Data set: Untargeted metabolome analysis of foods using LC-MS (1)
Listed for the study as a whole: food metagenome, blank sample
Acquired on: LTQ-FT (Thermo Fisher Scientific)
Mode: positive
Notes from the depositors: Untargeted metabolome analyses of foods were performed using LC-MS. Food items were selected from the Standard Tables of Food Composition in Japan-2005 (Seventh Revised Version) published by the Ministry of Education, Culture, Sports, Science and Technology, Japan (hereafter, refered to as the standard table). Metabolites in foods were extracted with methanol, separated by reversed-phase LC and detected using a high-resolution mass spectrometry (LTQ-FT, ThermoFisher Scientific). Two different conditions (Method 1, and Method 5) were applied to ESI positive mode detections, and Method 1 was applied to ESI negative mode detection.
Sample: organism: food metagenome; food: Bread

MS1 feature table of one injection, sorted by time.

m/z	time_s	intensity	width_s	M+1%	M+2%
757.583	3413	9.8e5	17	50	13
379.295	3415	9.9e6	23	25	3
361.285	3415	1.3e5	23	25	-
713.395	3415	1.1e5	17	-	-
383.326	3424	1.0e6	19	23	3
783.573	3461	1.5e5	22	50	14
422.311	3467	4.1e5	22	25	4
369.263	3467	1.8e5	22	21	-
427.266	3467	1.4e5	22	22	-
361.285	3470	1.4e5	20	24	-
554.345	3545	3.9e5	21	29	6
346.258	3558	5.3e5	22	20	2
311.221	3558	3.5e5	22	20	-
679.438	3558	3.4e5	19	38	-
293.211	3558	2.7e5	22	22	-
711.374	3558	2.5e5	19	40	29
657.457	3558	1.8e5	19	40	10
695.404	3558	1.4e5	19	43	9
351.214	3558	1.3e5	22	21	-
674.483	3558	1.2e5	19	42	-
381.311	3579	1.4e6	19	25	3
385.342	3589	2.0e5	22	23	4
365.316	3619	2.1e5	19	25	-
551.346	3708	1.4e5	18	25	-
1031.685	3708	1.2e5	35	-	-
853.570	3712	1.5e5	28	108	-
661.488	3715	9.6e6	24	40	10
625.468	3715	2.8e6	24	38	9
295.226	3715	2.6e6	24	20	2
348.274	3715	2.6e6	31	20	3
313.237	3715	2.4e6	24	21	3
507.368	3715	2.0e6	20	32	6
715.407	3715	1.9e6	31	38	24
643.478	3715	1.7e6	24	43	10
607.457	3715	1.4e6	20	40	9
213.148	3715	1.1e6	24	13	-
714.401	3715	8.6e5	27	-	-
678.515	3715	8.2e5	28	40	-
489.357	3715	5.4e5	20	33	6
685.443	3715	3.9e5	28	40	8
